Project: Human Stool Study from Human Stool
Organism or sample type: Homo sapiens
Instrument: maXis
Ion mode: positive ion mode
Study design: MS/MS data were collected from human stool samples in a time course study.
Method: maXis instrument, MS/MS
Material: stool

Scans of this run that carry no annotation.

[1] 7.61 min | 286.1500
115.0567 : 22; 135.0462 : 29; 143.0525 : 27; 151.1047 : 6; 159.0462 : 10; 171.0461 : 25; 173.0629 : 7; 201.0583 : 100; 202.0613 : 14; 270.0587 : 4; 286.1499 : 13

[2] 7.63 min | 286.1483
112.0762 : 4; 115.0559 : 33; 135.0451 : 28; 136.0505 : 5; 143.0513 : 25; 159.0463 : 10; 171.0455 : 27; 173.0626 : 9; 201.0573 : 100; 202.0619 : 16; 286.1475 : 13

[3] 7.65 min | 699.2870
133.0895 : 10; 137.0272 : 12; 141.0535 : 5; 146.0930 : 6; 168.1004 : 5; 180.1032 : 11; 181.1055 : 4; 235.7866 : 4; 297.1189 : 4; 400.1018 : 5; 457.2115 : 4; 562.2559 : 40; 563.2665 : 27; 564.2670 : 7; 565.2669 : 5; 566.2556 : 4; 605.2808 : 5; 699.2886 : 100

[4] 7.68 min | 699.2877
133.0853 : 5; 137.0278 : 4; 144.0769 : 4; 177.1060 : 3; 180.0993 : 7; 202.0811 : 3; 281.1248 : 8; 287.1387 : 4; 299.1298 : 4; 327.1810 : 4; 394.2133 : 6; 406.2140 : 7; 562.2554 : 20; 563.2639 : 18; 564.2699 : 9; 576.2830 : 4; 587.2870 : 3; 699.2858 : 100

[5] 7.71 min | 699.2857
126.0922 : 4; 137.0270 : 6; 166.0842 : 3; 168.1037 : 3; 180.1008 : 11; 202.0827 : 5; 299.1432 : 3; 308.1239 : 6; 394.2098 : 4; 406.2135 : 5; 437.1815 : 4; 503.2373 : 3; 534.2291 : 3; 562.2591 : 21; 563.2640 : 24; 564.2686 : 8; 565.2651 : 3; 699.2838 : 100

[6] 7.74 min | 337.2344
120.0825 : 21; 135.1191 : 14; 138.0901 : 14; 160.1305 : 10; 180.1017 : 100; 181.1050 : 19; 204.0341 : 13; 205.7859 : 12; 206.0473 : 66; 222.0424 : 12; 222.1171 : 9; 224.0593 : 28; 225.0619 : 10; 242.0683 : 35; 313.1203 : 14; 331.1364 : 15; 335.2199 : 12; 337.2337 : 28

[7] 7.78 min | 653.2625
148.0707 : 27; 166.0861 : 27; 180.1006 : 36; 181.0491 : 23; 196.0685 : 19; 202.0842 : 39; 238.1084 : 24; 261.1837 : 20; 299.1393 : 20; 315.1617 : 63; 316.1710 : 21; 326.1495 : 21; 327.1701 : 39; 328.1661 : 21; 359.1569 : 23; 472.1765 : 26; 618.3292 : 37; 653.2612 : 100

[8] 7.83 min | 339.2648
121.0980 : 10; 126.0404 : 10; 133.1007 : 11; 159.1131 : 11; 162.0890 : 11; 165.0192 : 9; 180.1007 : 100; 181.1044 : 18; 189.0708 : 9; 206.0468 : 43; 215.0290 : 9; 222.0409 : 9; 224.0573 : 22; 225.0608 : 9; 242.0683 : 25; 296.2001 : 10; 329.1232 : 10; 331.1341 : 15

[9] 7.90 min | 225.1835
95.0879 : 7; 96.9631 : 6; 97.0271 : 12; 99.0450 : 6; 111.0421 : 10; 113.0587 : 11; 119.0826 : 7; 123.0805 : 6; 139.0739 : 13; 140.0861 : 7; 149.0291 : 10; 153.1230 : 7; 174.0820 : 6; 194.0552 : 6; 198.9060 : 7; 205.0786 : 7; 223.1701 : 11; 225.1824 : 100

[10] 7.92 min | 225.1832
91.0537 : 8; 99.0446 : 11; 105.0684 : 7; 111.0433 : 7; 122.1013 : 6; 123.0939 : 7; 126.0623 : 6; 127.0753 : 6; 135.9412 : 6; 137.0931 : 13; 141.0829 : 6; 165.0084 : 7; 170.9074 : 6; 178.0486 : 7; 178.9197 : 6; 187.0693 : 7; 199.1162 : 6; 225.1825 : 100

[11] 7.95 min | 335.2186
109.1038 : 20; 120.0807 : 28; 121.0905 : 27; 123.0432 : 57; 133.1018 : 26; 149.0932 : 20; 163.0777 : 34; 166.9416 : 21; 180.1000 : 100; 181.1022 : 30; 204.0365 : 27; 206.0465 : 51; 224.0555 : 51; 224.2025 : 26; 229.1292 : 20; 253.1581 : 21; 271.0970 : 28; 289.0819 : 27

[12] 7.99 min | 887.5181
124.0784 : 12; 180.0999 : 93; 181.1039 : 14; 303.1666 : 63; 304.1722 : 22; 305.1820 : 70; 428.2428 : 12; 430.2667 : 100; 431.2673 : 31; 468.2448 : 37; 469.2497 : 15; 470.2614 : 82; 471.2643 : 37; 593.3300 : 26; 594.3307 : 16; 595.3498 : 88; 596.3468 : 39; 597.3439 : 15

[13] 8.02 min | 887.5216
180.0997 : 97; 181.1013 : 17; 291.1641 : 30; 303.1659 : 63; 304.1696 : 29; 305.1830 : 46; 428.2473 : 15; 430.2668 : 99; 431.2718 : 36; 468.2473 : 24; 470.2606 : 100; 471.2650 : 36; 583.3546 : 14; 593.3237 : 14; 594.3349 : 14; 595.3445 : 74; 596.3478 : 48; 597.3537 : 17

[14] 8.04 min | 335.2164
97.0722 : 39; 107.8612 : 39; 112.0779 : 38; 116.0432 : 40; 140.0077 : 38; 163.0330 : 39; 167.0669 : 40; 180.0994 : 56; 185.0918 : 39; 186.0937 : 39; 192.0932 : 40; 244.1399 : 42; 253.1319 : 43; 264.1213 : 50; 266.0340 : 44; 292.1680 : 40; 333.0039 : 43; 335.2134 : 100

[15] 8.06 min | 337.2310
95.0422 : 12; 109.1016 : 12; 116.9012 : 14; 138.0647 : 13; 144.1109 : 13; 146.1006 : 13; 152.0610 : 15; 180.0973 : 64; 182.0914 : 12; 195.1116 : 12; 206.0426 : 26; 211.0553 : 13; 231.1456 : 13; 233.0898 : 12; 253.1460 : 13; 269.2271 : 12; 335.2115 : 23; 337.2304 : 100

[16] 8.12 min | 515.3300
107.0838 : 20; 155.0816 : 15; 161.1314 : 15; 168.1017 : 17; 173.1300 : 22; 184.0759 : 24; 233.1562 : 16; 247.1770 : 22; 299.1407 : 16; 354.2952 : 16; 359.2436 : 18; 371.2322 : 15; 413.2414 : 16; 497.3192 : 18; 497.3340 : 24; 498.3147 : 27; 513.3444 : 30; 515.3316 : 100

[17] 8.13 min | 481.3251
107.0855 : 33; 121.0979 : 29; 133.0996 : 28; 147.1158 : 44; 149.0945 : 70; 149.1295 : 44; 159.1143 : 88; 161.1299 : 41; 173.1295 : 52; 189.1240 : 45; 189.1606 : 39; 201.1605 : 34; 215.1768 : 100; 247.1638 : 29; 375.2995 : 46; 435.3207 : 59; 436.3237 : 43; 481.3244 : 45

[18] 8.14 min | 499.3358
109.0996 : 54; 111.0779 : 51; 119.0849 : 39; 133.0977 : 72; 149.1298 : 47; 159.1137 : 60; 161.1294 : 100; 173.1291 : 86; 175.1434 : 46; 177.1587 : 40; 187.1445 : 81; 189.1589 : 53; 201.1620 : 41; 207.1711 : 39; 213.1587 : 48; 233.1512 : 58; 247.1648 : 44; 481.3281 : 49

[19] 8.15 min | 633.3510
105.0714 : 7; 119.0823 : 9; 129.0682 : 10; 130.0851 : 26; 131.0869 : 9; 133.0863 : 6; 144.1000 : 8; 145.1009 : 7; 148.0905 : 6; 177.1124 : 7; 185.1285 : 12; 251.1312 : 7; 274.1046 : 12; 275.1075 : 7; 411.2495 : 14; 470.3143 : 10; 510.1376 : 10; 633.3495 : 100

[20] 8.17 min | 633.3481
105.0661 : 14; 129.0692 : 8; 130.0468 : 8; 130.0851 : 29; 133.0983 : 10; 144.1007 : 10; 157.0455 : 9; 164.0362 : 7; 177.1156 : 7; 180.1003 : 7; 274.1070 : 13; 287.1283 : 7; 319.1817 : 8; 330.1713 : 7; 345.0576 : 7; 345.1333 : 7; 411.2423 : 25; 633.3519 : 100

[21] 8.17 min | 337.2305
102.0941 : 8; 107.0851 : 10; 121.0690 : 12; 131.0474 : 15; 144.0661 : 8; 147.0419 : 24; 149.0988 : 9; 159.0414 : 31; 159.0773 : 10; 163.0353 : 22; 175.0381 : 13; 175.1455 : 8; 187.1096 : 16; 203.0318 : 100; 204.0344 : 23; 242.1278 : 9; 335.2119 : 10; 337.2289 : 32

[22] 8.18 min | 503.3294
133.0987 : 15; 149.1301 : 17; 163.1452 : 19; 173.1305 : 20; 175.1452 : 27; 177.1598 : 15; 187.1449 : 18; 189.1238 : 15; 189.1618 : 16; 191.1387 : 23; 203.1765 : 100; 204.1794 : 21; 207.1343 : 16; 393.3097 : 13; 395.3248 : 13; 411.3202 : 16; 439.3138 : 30; 457.3279 : 18

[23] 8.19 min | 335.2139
105.0679 : 40; 107.0843 : 23; 122.0980 : 23; 131.0489 : 23; 131.0836 : 23; 157.0820 : 31; 167.1032 : 23; 174.1330 : 23; 203.0287 : 100; 204.0352 : 24; 215.1782 : 26; 218.1466 : 35; 227.1508 : 50; 230.1307 : 29; 239.0291 : 25; 240.1408 : 33; 284.2439 : 22; 289.1070 : 24

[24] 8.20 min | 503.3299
133.0993 : 13; 147.1154 : 17; 163.1443 : 21; 165.0868 : 12; 173.1302 : 15; 175.1459 : 21; 187.1442 : 14; 189.1248 : 20; 189.1588 : 27; 191.1410 : 17; 191.1755 : 12; 203.1767 : 100; 393.3063 : 14; 411.3177 : 15; 439.3141 : 17; 440.3174 : 16; 457.3264 : 16; 501.3452 : 12

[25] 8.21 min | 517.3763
145.0962 : 5; 165.0822 : 5; 180.1011 : 9; 184.0704 : 11; 208.1338 : 5; 227.1384 : 7; 235.1664 : 7; 239.1857 : 5; 245.0343 : 5; 262.2462 : 6; 309.1466 : 7; 351.2742 : 6; 487.3628 : 16; 489.3665 : 5; 495.2711 : 6; 515.3331 : 17; 515.3630 : 17; 517.3777 : 100

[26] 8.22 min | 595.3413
126.0900 : 6; 166.0817 : 5; 168.0973 : 5; 180.0986 : 100; 181.1016 : 16; 303.1675 : 8; 305.1790 : 5; 345.1779 : 8; 346.1801 : 5; 470.2571 : 23; 595.3428 : 8

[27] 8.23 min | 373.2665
107.0477 : 25; 107.0835 : 32; 119.0839 : 25; 121.0978 : 53; 131.0851 : 34; 133.0991 : 25; 147.1139 : 52; 149.1272 : 32; 161.1297 : 57; 175.1433 : 35; 189.1609 : 25; 215.1744 : 47; 221.1493 : 25; 261.1841 : 25; 268.2581 : 31; 269.2639 : 25; 339.2693 : 35; 357.2719 : 100

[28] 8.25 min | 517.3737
109.1009 : 17; 121.0964 : 11; 130.0628 : 11; 145.0992 : 11; 161.1248 : 14; 168.0934 : 16; 184.0722 : 17; 243.2098 : 14; 261.2132 : 13; 313.1860 : 10; 327.0984 : 11; 431.2346 : 9; 432.2479 : 10; 449.2543 : 10; 487.3678 : 9; 515.3231 : 33; 515.3629 : 21; 517.3749 : 100

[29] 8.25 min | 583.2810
164.0697 : 16; 166.0855 : 32; 180.0993 : 25; 251.1158 : 25; 253.1283 : 15; 265.1290 : 41; 267.1436 : 16; 271.1411 : 14; 297.1202 : 26; 299.1292 : 28; 311.1339 : 100; 312.1367 : 17; 360.2081 : 18; 415.1866 : 18; 418.2078 : 32; 430.2072 : 63; 431.2084 : 17; 583.2794 : 58

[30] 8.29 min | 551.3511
124.0748 : 6; 134.0942 : 5; 136.1102 : 59; 137.1139 : 4; 180.0990 : 100; 181.1027 : 15; 257.1613 : 7; 259.1765 : 38; 260.1808 : 10; 299.1698 : 5; 301.1859 : 8; 303.1657 : 6; 305.1797 : 6; 426.2698 : 17; 427.2740 : 5

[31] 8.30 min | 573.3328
144.0413 : 12; 146.0546 : 20; 148.0699 : 13; 162.1076 : 13; 168.0963 : 20; 202.0800 : 100; 281.1584 : 15; 313.1470 : 12; 315.1620 : 87; 316.1633 : 21; 323.1685 : 10; 325.1467 : 16; 327.1639 : 38; 328.1673 : 11; 364.6737 : 13; 448.2489 : 17; 571.3187 : 12; 573.3317 : 26

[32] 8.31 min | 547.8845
121.0868 : 4; 124.0737 : 6; 136.1099 : 56; 180.0993 : 100; 257.1623 : 18; 259.1775 : 40; 299.1664 : 5; 300.1772 : 5; 301.1862 : 7; 303.1640 : 10; 426.2690 : 17

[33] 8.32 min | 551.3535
124.0766 : 5; 134.0944 : 4; 136.1103 : 47; 137.1137 : 6; 180.0994 : 100; 181.1016 : 11; 259.1775 : 35; 260.1790 : 6; 301.1851 : 7; 305.1831 : 5; 426.2692 : 13; 427.2722 : 5

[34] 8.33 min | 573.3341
146.0573 : 21; 148.0709 : 38; 149.0697 : 9; 155.0662 : 8; 202.0814 : 87; 203.0824 : 15; 281.1605 : 21; 313.1512 : 11; 315.1627 : 100; 316.1585 : 28; 323.1672 : 15; 327.1642 : 41; 328.1687 : 25; 364.6719 : 8; 365.1788 : 8; 563.2504 : 15; 571.3167 : 13; 573.3360 : 28

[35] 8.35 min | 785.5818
215.1750 : 4; 339.2649 : 11; 357.2750 : 100; 358.2783 : 33; 359.2803 : 4; 375.2842 : 4

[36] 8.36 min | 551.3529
124.0754 : 11; 136.1104 : 38; 180.0991 : 100; 181.1042 : 17; 182.1020 : 5; 189.1651 : 5; 259.1140 : 5; 259.1769 : 30; 260.1812 : 10; 299.1725 : 5; 300.1840 : 9; 301.1850 : 6; 303.1739 : 8; 315.1617 : 7; 357.2712 : 7; 426.2673 : 11; 427.2705 : 6; 549.3370 : 7

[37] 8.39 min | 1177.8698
339.2640 : 5; 357.2765 : 100; 358.2786 : 22; 375.2853 : 13; 785.5847 : 7

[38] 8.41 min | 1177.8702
339.2634 : 8; 357.2752 : 100; 358.2778 : 24; 375.2848 : 17; 376.2881 : 5; 785.5856 : 6; 786.5866 : 4

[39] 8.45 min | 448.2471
93.0702 : 12; 116.0682 : 11; 117.0706 : 14; 119.0833 : 15; 129.0681 : 13; 131.0150 : 11; 131.0829 : 12; 132.0098 : 100; 133.1012 : 14; 145.1000 : 17; 158.0265 : 11; 161.1344 : 12; 174.0192 : 11; 192.0311 : 12; 388.2229 : 19; 389.2298 : 16; 402.2383 : 24; 448.2463 : 16

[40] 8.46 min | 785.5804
135.1155 : 5; 181.1210 : 5; 247.1652 : 5; 339.2625 : 14; 355.2599 : 10; 356.2624 : 4; 357.2754 : 100; 358.2778 : 23; 359.2830 : 5; 373.2705 : 7

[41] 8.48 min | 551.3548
136.1107 : 28; 180.1002 : 100; 181.1030 : 14; 259.1779 : 21; 260.1814 : 4; 426.2714 : 7

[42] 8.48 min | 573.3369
146.0563 : 19; 148.0710 : 27; 184.0702 : 4; 202.0812 : 96; 203.0851 : 16; 269.1572 : 10; 281.1613 : 14; 282.1648 : 6; 283.1739 : 5; 315.1645 : 100; 316.1671 : 24; 327.1652 : 49; 328.1690 : 13; 448.2514 : 4; 449.2527 : 6; 573.3367 : 28

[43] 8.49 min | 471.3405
105.0693 : 23; 119.0851 : 22; 121.0998 : 26; 131.0832 : 27; 145.1004 : 43; 159.1128 : 30; 161.1308 : 34; 173.1273 : 27; 175.1457 : 51; 177.1585 : 20; 188.1553 : 23; 189.1609 : 37; 201.1612 : 100; 219.1715 : 47; 397.3040 : 30; 398.3121 : 22; 435.3231 : 23; 453.3349 : 36

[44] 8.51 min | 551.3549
136.1101 : 26; 180.1002 : 100; 181.1037 : 11; 259.1778 : 20; 426.2717 : 6

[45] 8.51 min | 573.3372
146.0547 : 21; 148.0721 : 17; 202.0816 : 100; 203.0844 : 17; 269.1571 : 6; 281.1581 : 12; 282.1620 : 5; 283.1741 : 6; 315.1649 : 80; 316.1693 : 11; 327.1639 : 46; 328.1667 : 13; 573.3374 : 27

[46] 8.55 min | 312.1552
93.0684 : 19; 131.0539 : 20; 139.9981 : 17; 141.0701 : 100; 161.0549 : 20; 169.0621 : 90; 170.0665 : 27; 175.0134 : 16; 186.9820 : 15; 197.0580 : 19; 199.0728 : 34; 211.0961 : 17; 213.1486 : 15; 227.0686 : 31; 229.1124 : 31; 247.1195 : 28; 256.0682 : 16; 264.0935 : 19

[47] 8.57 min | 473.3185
121.1065 : 11; 140.0597 : 8; 145.0984 : 9; 149.0982 : 13; 161.1269 : 16; 162.0720 : 8; 165.0894 : 17; 173.1281 : 8; 205.1584 : 9; 219.1424 : 9; 271.1063 : 8; 272.1481 : 8; 275.1040 : 8; 415.2732 : 12; 437.2735 : 8; 455.3035 : 8; 471.2975 : 24; 473.3199 : 100

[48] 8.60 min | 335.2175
110.0649 : 11; 116.9746 : 10; 123.0797 : 16; 147.1335 : 10; 151.0742 : 100; 152.0775 : 36; 160.1092 : 14; 161.0613 : 14; 171.1174 : 10; 191.1045 : 18; 199.1492 : 10; 211.1187 : 13; 212.1574 : 11; 217.1112 : 13; 225.1326 : 11; 229.1135 : 15; 248.1508 : 10; 335.2185 : 12

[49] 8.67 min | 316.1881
63.9732 : 13; 87.8626 : 12; 105.0723 : 12; 123.0078 : 12; 132.8670 : 13; 135.0430 : 100; 135.0780 : 24; 135.1126 : 12; 136.0427 : 20; 154.1251 : 13; 159.0022 : 12; 159.0762 : 22; 195.1530 : 14; 197.0363 : 12; 205.0298 : 12; 219.1163 : 14; 225.1330 : 12; 276.1837 : 12

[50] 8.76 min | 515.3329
121.1046 : 20; 180.0995 : 30; 184.0753 : 45; 194.1187 : 24; 210.1131 : 21; 235.1378 : 23; 270.2437 : 24; 285.2187 : 20; 299.9293 : 23; 355.2297 : 22; 411.1174 : 22; 415.2719 : 32; 425.1028 : 22; 473.3799 : 21; 497.3252 : 36; 499.3362 : 23; 513.3513 : 46; 515.3333 : 100

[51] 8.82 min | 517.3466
52.0747 : 9; 104.1065 : 23; 130.0095 : 10; 166.0881 : 9; 180.1004 : 11; 184.0707 : 46; 229.1535 : 10; 235.1653 : 9; 279.1551 : 9; 311.3796 : 9; 317.2410 : 9; 347.2540 : 9; 352.1719 : 11; 399.6834 : 9; 429.1411 : 9; 499.3347 : 10; 515.3356 : 100; 517.3456 : 55

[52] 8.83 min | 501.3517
107.1053 : 11; 109.1008 : 11; 121.0988 : 15; 149.1018 : 12; 168.0993 : 12; 173.0394 : 11; 175.1482 : 11; 201.1631 : 15; 203.1783 : 14; 311.1407 : 12; 341.2396 : 13; 427.3266 : 11; 439.1320 : 11; 460.1315 : 11; 484.4237 : 12; 499.3412 : 19; 499.3745 : 22; 501.3482 : 100

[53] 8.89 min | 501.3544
135.1176 : 19; 143.0822 : 18; 144.9722 : 13; 145.0249 : 13; 145.1005 : 15; 145.1302 : 11; 155.0885 : 11; 162.1417 : 16; 183.0965 : 14; 206.0979 : 11; 224.2041 : 11; 310.6826 : 12; 363.1150 : 11; 422.3132 : 16; 461.1909 : 13; 499.3316 : 38; 499.3682 : 21; 501.3535 : 100

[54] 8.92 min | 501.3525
108.0808 : 7; 147.0642 : 7; 160.1271 : 9; 173.1273 : 10; 174.0716 : 7; 175.1473 : 8; 176.0889 : 8; 223.0773 : 8; 225.1596 : 8; 305.7653 : 9; 314.2698 : 8; 337.2701 : 8; 367.1789 : 8; 373.3330 : 7; 374.2976 : 9; 499.2966 : 12; 499.3566 : 16; 501.3510 : 100

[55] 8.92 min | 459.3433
106.0733 : 13; 108.0449 : 12; 111.1210 : 14; 121.1019 : 31; 133.1003 : 18; 155.1042 : 12; 159.1139 : 15; 165.0900 : 100; 166.0903 : 15; 179.1034 : 26; 187.1429 : 27; 189.1660 : 12; 275.0722 : 13; 287.2065 : 17; 320.6803 : 14; 343.1587 : 13; 416.3355 : 13; 424.1285 : 15

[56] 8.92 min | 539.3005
120.0835 : 16; 123.1183 : 20; 137.0920 : 12; 149.0946 : 32; 158.9951 : 10; 165.0906 : 100; 166.0881 : 23; 187.0614 : 70; 189.1656 : 11; 202.1227 : 17; 225.1704 : 11; 245.0470 : 64; 246.0505 : 21; 297.1512 : 11; 321.2515 : 15; 483.2438 : 10; 497.3213 : 13; 537.3033 : 12

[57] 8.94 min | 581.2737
137.0605 : 5; 142.9519 : 5; 177.1072 : 7; 210.1143 : 5; 231.0984 : 5; 308.0857 : 8; 339.1052 : 5; 355.2298 : 6; 375.1514 : 6; 378.1411 : 5; 481.3210 : 11; 499.3315 : 5; 500.3452 : 7; 537.2474 : 20; 538.2568 : 6; 546.3775 : 5; 563.2661 : 5; 581.2714 : 100

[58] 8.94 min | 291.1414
161.1375 : 24; 195.0865 : 22; 196.1142 : 21; 200.0756 : 31; 202.0984 : 22; 203.1023 : 22; 207.0898 : 21; 214.0965 : 21; 221.1102 : 23; 222.1132 : 48; 223.1224 : 22; 224.1130 : 24; 229.1216 : 36; 231.1184 : 85; 240.1255 : 21; 252.1281 : 40; 261.1286 : 100; 262.1354 : 32

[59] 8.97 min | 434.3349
95.0848 : 17; 110.0771 : 20; 126.1004 : 29; 135.0609 : 20; 149.1299 : 19; 151.0765 : 24; 153.0618 : 35; 159.1137 : 20; 161.1302 : 21; 165.0901 : 77; 170.0912 : 30; 171.1134 : 22; 239.1419 : 18; 281.1414 : 17; 390.3487 : 34; 391.1344 : 19; 391.3524 : 33; 434.3364 : 100

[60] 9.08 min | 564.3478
102.0684 : 14; 124.0800 : 12; 133.0876 : 28; 147.0982 : 12; 177.1123 : 17; 203.0347 : 17; 207.7865 : 13; 294.1101 : 12; 317.1605 : 14; 357.2719 : 14; 395.1198 : 13; 434.2057 : 16; 449.3607 : 17; 467.3461 : 15; 500.1425 : 17; 501.1132 : 14; 544.1295 : 19; 564.3499 : 100

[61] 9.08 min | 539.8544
102.0669 : 23; 135.9393 : 25; 144.0765 : 30; 149.1351 : 32; 162.1112 : 32; 165.0930 : 50; 166.0922 : 28; 177.1111 : 44; 180.0947 : 32; 187.0579 : 100; 188.1078 : 21; 223.1015 : 30; 235.1173 : 22; 245.0455 : 29; 247.0388 : 21; 317.1737 : 21; 497.3709 : 22; 538.3402 : 29

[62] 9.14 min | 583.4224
127.0802 : 8; 135.1147 : 7; 144.0792 : 7; 146.0585 : 9; 245.2238 : 8; 293.1789 : 35; 295.2200 : 8; 311.1899 : 76; 312.1904 : 33; 313.1941 : 11; 329.1979 : 100; 330.2025 : 29; 343.2172 : 9; 347.2086 : 62; 348.2094 : 9; 538.2429 : 7; 581.4352 : 8; 583.4211 : 22

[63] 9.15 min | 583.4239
133.0847 : 14; 155.0650 : 14; 165.0879 : 12; 166.0908 : 14; 293.1765 : 96; 295.2181 : 12; 298.1223 : 19; 311.1875 : 100; 312.1931 : 18; 329.1992 : 92; 330.1987 : 34; 341.2123 : 12; 343.2218 : 32; 344.2433 : 14; 347.2082 : 84; 348.2139 : 25; 581.2831 : 17; 583.4233 : 32

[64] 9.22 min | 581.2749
102.0680 : 8; 133.0885 : 7; 142.9414 : 11; 148.1198 : 8; 166.0985 : 9; 177.1130 : 14; 261.2272 : 8; 285.1231 : 11; 294.2772 : 7; 311.1870 : 12; 329.2067 : 11; 412.8053 : 8; 481.3262 : 12; 521.4004 : 8; 537.2388 : 12; 537.3843 : 7; 563.2554 : 8; 581.2725 : 100

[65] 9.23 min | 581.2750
142.9366 : 16; 146.0683 : 12; 173.0559 : 12; 250.1541 : 11; 275.1421 : 10; 289.1813 : 17; 293.2103 : 14; 311.1889 : 17; 327.1778 : 12; 329.2056 : 15; 343.2133 : 13; 438.2245 : 16; 457.2856 : 11; 459.2344 : 13; 522.2633 : 17; 537.2477 : 11; 579.3053 : 18; 581.2725 : 100

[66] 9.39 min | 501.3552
147.0456 : 2; 151.0814 : 2; 155.1421 : 2; 231.1603 : 2; 235.0967 : 2; 260.2041 : 2; 264.2599 : 3; 281.3397 : 2; 309.1826 : 3; 330.7659 : 2; 335.0746 : 2; 344.1418 : 3; 483.3035 : 2; 484.3922 : 3; 498.3275 : 2; 499.3445 : 6; 499.3795 : 5; 501.3553 : 100

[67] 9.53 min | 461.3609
95.0885 : 19; 105.0752 : 10; 109.1012 : 11; 123.1142 : 14; 135.1150 : 19; 136.0766 : 15; 137.0841 : 10; 149.0974 : 36; 165.0905 : 100; 168.1000 : 17; 175.0765 : 11; 177.0905 : 14; 201.1281 : 17; 205.1248 : 15; 231.1415 : 19; 235.1182 : 11; 287.1423 : 13; 327.1789 : 17

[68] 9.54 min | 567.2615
124.0815 : 10; 133.0875 : 17; 166.0879 : 15; 177.1067 : 9; 293.2104 : 30; 294.2152 : 20; 295.2224 : 20; 351.1790 : 11; 394.2130 : 11; 438.2302 : 9; 467.3492 : 10; 495.2404 : 14; 521.2578 : 16; 523.2357 : 11; 539.2737 : 17; 541.2747 : 9; 549.2515 : 19; 567.2618 : 100

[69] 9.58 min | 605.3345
166.0914 : 11; 180.1002 : 7; 293.2101 : 4; 313.1551 : 100; 314.1580 : 26; 315.1592 : 7; 333.1771 : 4

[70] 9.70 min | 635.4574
109.9513 : 12; 133.0841 : 13; 210.1146 : 16; 224.0638 : 17; 225.0790 : 13; 235.0359 : 13; 319.1934 : 39; 321.2340 : 14; 337.2029 : 80; 338.2106 : 24; 339.1912 : 36; 341.2050 : 19; 343.2197 : 13; 355.2153 : 100; 356.2174 : 25; 365.1353 : 16; 375.2301 : 13; 633.3863 : 14

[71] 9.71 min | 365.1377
54.9391 : 23; 106.0065 : 27; 119.0901 : 23; 126.8702 : 26; 131.0483 : 28; 139.1077 : 23; 149.1333 : 24; 169.0945 : 28; 201.1198 : 27; 220.0401 : 23; 243.0954 : 37; 321.2307 : 23; 325.2036 : 31; 336.1238 : 27; 336.9297 : 23; 347.2603 : 100; 348.2727 : 49; 365.1384 : 99

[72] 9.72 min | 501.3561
86.1225 : 5; 103.0799 : 5; 150.0547 : 4; 187.0816 : 4; 189.1572 : 4; 194.0815 : 4; 196.0900 : 4; 353.0405 : 4; 355.1613 : 4; 382.0892 : 4; 391.2746 : 4; 411.2375 : 5; 419.2127 : 5; 483.3597 : 5; 498.3279 : 6; 498.3704 : 5; 499.3738 : 15; 501.3559 : 100

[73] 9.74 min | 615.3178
133.0817 : 9; 140.0725 : 11; 146.0942 : 11; 148.0720 : 31; 202.0838 : 100; 203.0864 : 19; 311.1369 : 14; 313.1508 : 16; 315.1689 : 88; 316.1711 : 19; 317.2087 : 66; 318.2132 : 16; 319.2221 : 11; 321.2375 : 24; 322.2426 : 10; 327.1673 : 52; 327.2306 : 11; 615.3224 : 23

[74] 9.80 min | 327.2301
98.9883 : 10; 149.0265 : 10; 156.0945 : 12; 207.0916 : 8; 210.1550 : 10; 228.1723 : 9; 228.9837 : 9; 235.9755 : 11; 249.1132 : 9; 251.1243 : 8; 252.1491 : 8; 273.1717 : 10; 284.2214 : 10; 285.1705 : 8; 285.1940 : 9; 317.0547 : 9; 319.1906 : 8; 327.2317 : 100
